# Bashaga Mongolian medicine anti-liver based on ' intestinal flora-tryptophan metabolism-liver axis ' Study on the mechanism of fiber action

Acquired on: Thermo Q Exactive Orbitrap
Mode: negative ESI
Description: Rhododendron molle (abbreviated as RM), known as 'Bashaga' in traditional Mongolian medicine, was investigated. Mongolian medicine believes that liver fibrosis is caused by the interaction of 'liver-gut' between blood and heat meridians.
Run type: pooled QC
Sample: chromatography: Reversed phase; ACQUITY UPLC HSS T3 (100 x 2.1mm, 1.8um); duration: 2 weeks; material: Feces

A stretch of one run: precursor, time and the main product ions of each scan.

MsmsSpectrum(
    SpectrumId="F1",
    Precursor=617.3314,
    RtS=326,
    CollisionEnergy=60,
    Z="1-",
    mz_array=[76.967,84.901,95.927,167.880,169.109,184.928,525.015],
    intensity_array=[614,618,670,654,771,683,999]
)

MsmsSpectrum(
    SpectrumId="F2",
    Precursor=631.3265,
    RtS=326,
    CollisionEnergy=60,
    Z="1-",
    mz_array=[63.590,67.280,80.627,92.341,92.347,112.913,126.528,145.777,153.400,173.081,191.671,234.399,449.842],
    intensity_array=[166,153,174,999,375,177,187,201,183,186,208,203,203]
)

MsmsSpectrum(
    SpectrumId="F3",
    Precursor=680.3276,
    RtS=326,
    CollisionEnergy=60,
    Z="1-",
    mz_array=[51.924,61.987,84.971,121.156,237.893,345.727,388.107,388.792,447.105,550.134],
    intensity_array=[152,999,151,198,168,173,225,202,192,207]
)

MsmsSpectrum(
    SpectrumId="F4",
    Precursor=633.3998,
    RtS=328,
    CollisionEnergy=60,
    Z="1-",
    mz_array=[65.056,75.007,96.024,454.466,520.853],
    intensity_array=[644,999,689,801,911]
)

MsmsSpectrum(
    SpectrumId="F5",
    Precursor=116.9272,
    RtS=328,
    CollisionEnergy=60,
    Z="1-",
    mz_array=[99.924,100.924,116.927],
    intensity_array=[999,41,159]
)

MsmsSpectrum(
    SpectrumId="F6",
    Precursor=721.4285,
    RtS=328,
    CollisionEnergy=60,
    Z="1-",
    mz_array=[78.958,171.858,455.902,708.342],
    intensity_array=[999,61,62,67]
)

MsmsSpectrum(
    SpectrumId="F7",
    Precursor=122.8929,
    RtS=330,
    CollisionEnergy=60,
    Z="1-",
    mz_array=[69.660,90.444],
    intensity_array=[848,999]
)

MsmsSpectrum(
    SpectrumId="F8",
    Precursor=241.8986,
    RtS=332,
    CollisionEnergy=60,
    mz_array=[61.987,103.919],
    intensity_array=[228,999]
)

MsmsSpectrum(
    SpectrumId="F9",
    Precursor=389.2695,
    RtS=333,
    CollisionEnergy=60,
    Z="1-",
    mz_array=[63.955,79.956,172.790,190.963,277.702,350.005,389.269],
    intensity_array=[627,999,700,706,732,758,842]
)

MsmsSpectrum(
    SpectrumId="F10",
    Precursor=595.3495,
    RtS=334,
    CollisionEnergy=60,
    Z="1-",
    mz_array=[59.012,71.074,73.758,80.913,85.223,86.460,87.469,92.344,96.784,139.782,246.373,466.639],
    intensity_array=[213,222,206,223,226,224,231,999,234,210,255,232]
)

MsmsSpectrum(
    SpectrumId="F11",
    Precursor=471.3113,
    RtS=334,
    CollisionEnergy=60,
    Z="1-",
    mz_array=[96.959,152.021,190.238,233.952,263.207,335.792,401.028],
    intensity_array=[999,249,255,260,271,242,232]
)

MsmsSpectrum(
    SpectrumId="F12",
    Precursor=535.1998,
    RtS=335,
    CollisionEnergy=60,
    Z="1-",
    mz_array=[61.929,61.987,70.834,92.340,92.346,130.187,130.474,145.670,250.398,424.940],
    intensity_array=[522,611,496,952,999,547,386,413,451,452]
)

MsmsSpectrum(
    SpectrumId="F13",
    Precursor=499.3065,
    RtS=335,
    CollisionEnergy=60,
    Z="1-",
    mz_array=[81.897,154.026,202.005,356.747,430.740],
    intensity_array=[763,939,999,935,890]
)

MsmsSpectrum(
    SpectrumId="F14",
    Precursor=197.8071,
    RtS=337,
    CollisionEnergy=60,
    mz_array=[61.987,160.841,162.838],
    intensity_array=[49,378,999]
)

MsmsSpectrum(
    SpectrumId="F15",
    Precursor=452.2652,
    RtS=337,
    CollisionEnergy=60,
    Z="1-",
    mz_array=[53.486,61.987,67.565,68.856,70.814,79.531,82.170,92.340,92.346,113.582,154.346,208.403,214.748],
    intensity_array=[115,999,135,140,147,128,143,565,680,189,149,138,172]
)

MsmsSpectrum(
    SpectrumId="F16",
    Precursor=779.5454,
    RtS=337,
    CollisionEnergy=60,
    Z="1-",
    mz_array=[155.095,172.874,204.122,295.944,327.792,459.907,697.548],
    intensity_array=[733,695,715,789,841,999,897]
)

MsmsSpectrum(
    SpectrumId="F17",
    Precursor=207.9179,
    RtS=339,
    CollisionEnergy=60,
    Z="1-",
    mz_array=[57.456,61.987,66.950,67.816,84.040,92.342,100.265,104.371,135.803],
    intensity_array=[61,999,67,64,75,324,93,70,98]
)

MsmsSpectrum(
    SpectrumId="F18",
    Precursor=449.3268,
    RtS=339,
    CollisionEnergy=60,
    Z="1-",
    mz_array=[108.911,275.102,275.132,324.058,348.180],
    intensity_array=[902,897,999,859,878]
)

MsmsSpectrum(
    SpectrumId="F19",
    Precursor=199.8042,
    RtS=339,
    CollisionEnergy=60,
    mz_array=[61.987,162.838,164.835],
    intensity_array=[57,999,986]
)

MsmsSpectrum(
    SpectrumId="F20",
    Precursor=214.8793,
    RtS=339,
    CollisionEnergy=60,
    mz_array=[61.987,122.893,144.008],
    intensity_array=[609,999,142]
)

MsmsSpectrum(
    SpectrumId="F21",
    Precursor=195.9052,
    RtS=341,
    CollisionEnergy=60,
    mz_array=[61.987,103.919,160.841],
    intensity_array=[226,999,753]
)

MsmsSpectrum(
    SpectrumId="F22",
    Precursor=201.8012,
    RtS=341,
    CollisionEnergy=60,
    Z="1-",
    mz_array=[50.120,53.696,57.314,67.623,68.552,69.751,81.223,92.340,92.346,115.567,155.307,164.304,164.835],
    intensity_array=[203,253,278,224,258,230,307,575,999,325,290,264,568]
)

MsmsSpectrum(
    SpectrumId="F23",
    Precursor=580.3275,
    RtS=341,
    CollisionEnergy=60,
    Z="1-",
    mz_array=[116.050,142.137,144.044,304.116,424.950],
    intensity_array=[999,150,282,135,152]
)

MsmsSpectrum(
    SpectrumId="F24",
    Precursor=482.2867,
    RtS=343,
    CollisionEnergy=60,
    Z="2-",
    mz_array=[69.028,92.342,219.535],
    intensity_array=[180,999,163]
)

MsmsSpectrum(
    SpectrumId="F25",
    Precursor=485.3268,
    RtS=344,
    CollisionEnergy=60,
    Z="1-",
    mz_array=[56.056,56.671,57.996,58.439,77.613,80.618,90.562,92.340,92.346,164.920,234.529],
    intensity_array=[434,359,385,412,544,530,438,999,882,490,486]
)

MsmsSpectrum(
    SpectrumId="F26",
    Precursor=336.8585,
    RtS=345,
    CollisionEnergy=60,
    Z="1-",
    mz_array=[58.957,87.924,102.947,113.063,116.103,163.136,181.793,212.094],
    intensity_array=[326,999,320,212,205,232,249,233]
)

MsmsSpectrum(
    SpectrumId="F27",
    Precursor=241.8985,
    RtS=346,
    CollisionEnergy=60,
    mz_array=[61.987,103.919],
    intensity_array=[181,999]
)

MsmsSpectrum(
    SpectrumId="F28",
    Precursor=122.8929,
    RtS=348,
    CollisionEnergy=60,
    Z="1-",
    mz_array=[53.133,53.568,61.987,92.340,92.345,110.099],
    intensity_array=[739,653,759,985,999,842]
)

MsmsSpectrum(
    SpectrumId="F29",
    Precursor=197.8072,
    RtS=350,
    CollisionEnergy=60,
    mz_array=[61.987,160.841,162.838],
    intensity_array=[129,373,999]
)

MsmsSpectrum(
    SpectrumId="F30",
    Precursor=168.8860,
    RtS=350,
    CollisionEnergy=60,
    mz_array=[61.987,80.814,92.345,98.818,110.630,122.893,124.985],
    intensity_array=[999,42,43,45,61,958,47]
)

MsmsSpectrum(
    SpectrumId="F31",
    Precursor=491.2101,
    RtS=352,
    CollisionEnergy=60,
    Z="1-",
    mz_array=[51.933,52.547,54.312,69.222,74.056,92.346,114.835,170.355,187.660,195.546],
    intensity_array=[762,862,928,999,926,981,980,993,941,932]
)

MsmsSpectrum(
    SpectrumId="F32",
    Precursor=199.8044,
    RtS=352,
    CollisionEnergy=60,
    mz_array=[61.987,85.120,162.838,164.835],
    intensity_array=[67,42,999,927]
)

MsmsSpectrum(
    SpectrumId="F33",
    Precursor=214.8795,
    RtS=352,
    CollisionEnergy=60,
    mz_array=[61.987,122.893,144.008],
    intensity_array=[571,999,253]
)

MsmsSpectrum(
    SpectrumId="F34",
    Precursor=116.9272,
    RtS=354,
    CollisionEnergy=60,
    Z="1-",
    mz_array=[99.924,100.925,116.927],
    intensity_array=[999,106,147]
)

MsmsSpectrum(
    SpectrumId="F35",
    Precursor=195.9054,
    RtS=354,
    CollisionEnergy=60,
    mz_array=[61.987,103.919,160.841],
    intensity_array=[205,999,378]
)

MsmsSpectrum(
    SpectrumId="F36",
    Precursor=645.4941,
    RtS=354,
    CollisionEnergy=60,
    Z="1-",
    mz_array=[61.987,73.065,127.112,171.117,298.061,396.768,520.780,628.436],
    intensity_array=[669,726,999,785,785,706,967,876]
)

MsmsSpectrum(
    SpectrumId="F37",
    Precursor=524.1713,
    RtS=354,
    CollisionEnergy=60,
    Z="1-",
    mz_array=[78.958,168.074,370.433,448.342],
    intensity_array=[999,72,74,86]
)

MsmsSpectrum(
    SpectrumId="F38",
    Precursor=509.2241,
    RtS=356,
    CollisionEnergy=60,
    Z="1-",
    mz_array=[58.064,61.987,189.805,298.135],
    intensity_array=[235,999,262,252]
)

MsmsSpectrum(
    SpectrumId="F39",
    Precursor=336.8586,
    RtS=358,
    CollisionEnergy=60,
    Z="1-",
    mz_array=[58.958,102.947,150.115,167.060],
    intensity_array=[962,999,752,786]
)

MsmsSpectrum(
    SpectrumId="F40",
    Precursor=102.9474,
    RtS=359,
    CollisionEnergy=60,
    mz_array=[58.147,64.288,70.447,87.924,98.720],
    intensity_array=[480,470,504,999,470]
)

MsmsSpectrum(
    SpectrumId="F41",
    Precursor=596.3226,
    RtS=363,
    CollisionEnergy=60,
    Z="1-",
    mz_array=[160.039,160.967,198.898,367.416,500.284],
    intensity_array=[940,843,819,999,950]
)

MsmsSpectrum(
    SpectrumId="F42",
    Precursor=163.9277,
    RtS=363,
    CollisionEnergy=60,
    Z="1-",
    mz_array=[53.517,61.987,75.108,80.290,80.592,92.340,92.346],
    intensity_array=[86,999,78,101,81,210,351]
)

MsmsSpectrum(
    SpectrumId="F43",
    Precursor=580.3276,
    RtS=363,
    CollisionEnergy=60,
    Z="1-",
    mz_array=[55.074,70.009,116.049,144.044,156.838,323.992,344.896,458.536,469.321,546.322],
    intensity_array=[55,64,999,460,81,76,79,74,77,86]
)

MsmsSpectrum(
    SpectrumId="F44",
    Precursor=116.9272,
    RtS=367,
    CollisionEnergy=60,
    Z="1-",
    mz_array=[99.924,100.924,116.927],
    intensity_array=[999,94,131]
)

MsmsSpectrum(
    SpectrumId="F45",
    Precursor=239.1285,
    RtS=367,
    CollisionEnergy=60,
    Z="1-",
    mz_array=[61.987,95.049,101.923,108.132,139.038],
    intensity_array=[106,459,999,83,579]
)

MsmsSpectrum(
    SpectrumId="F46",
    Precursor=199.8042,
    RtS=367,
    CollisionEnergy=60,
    mz_array=[61.987,62.599,92.343,115.432,119.214,162.838,164.835],
    intensity_array=[85,45,69,43,50,999,819]
)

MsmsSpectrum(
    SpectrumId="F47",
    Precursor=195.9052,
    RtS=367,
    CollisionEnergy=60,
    mz_array=[61.987,103.919,160.841],
    intensity_array=[184,793,999]
)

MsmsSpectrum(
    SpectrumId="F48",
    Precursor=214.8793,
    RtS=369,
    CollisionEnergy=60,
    mz_array=[61.987,122.893,144.008],
    intensity_array=[562,999,222]
)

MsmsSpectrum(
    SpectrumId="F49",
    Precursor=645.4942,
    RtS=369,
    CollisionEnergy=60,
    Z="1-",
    mz_array=[238.282,478.225,527.142,557.245,590.092],
    intensity_array=[745,908,949,939,999]
)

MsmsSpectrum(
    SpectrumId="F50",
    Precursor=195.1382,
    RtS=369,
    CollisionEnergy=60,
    mz_array=[61.987,103.919,160.841],
    intensity_array=[198,926,999]
)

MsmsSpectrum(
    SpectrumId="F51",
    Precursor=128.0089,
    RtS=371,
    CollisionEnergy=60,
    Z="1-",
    mz_array=[58.393,68.056,72.441,77.511,78.220,79.670,80.111,90.747,92.341],
    intensity_array=[553,612,600,587,665,566,651,699,999]
)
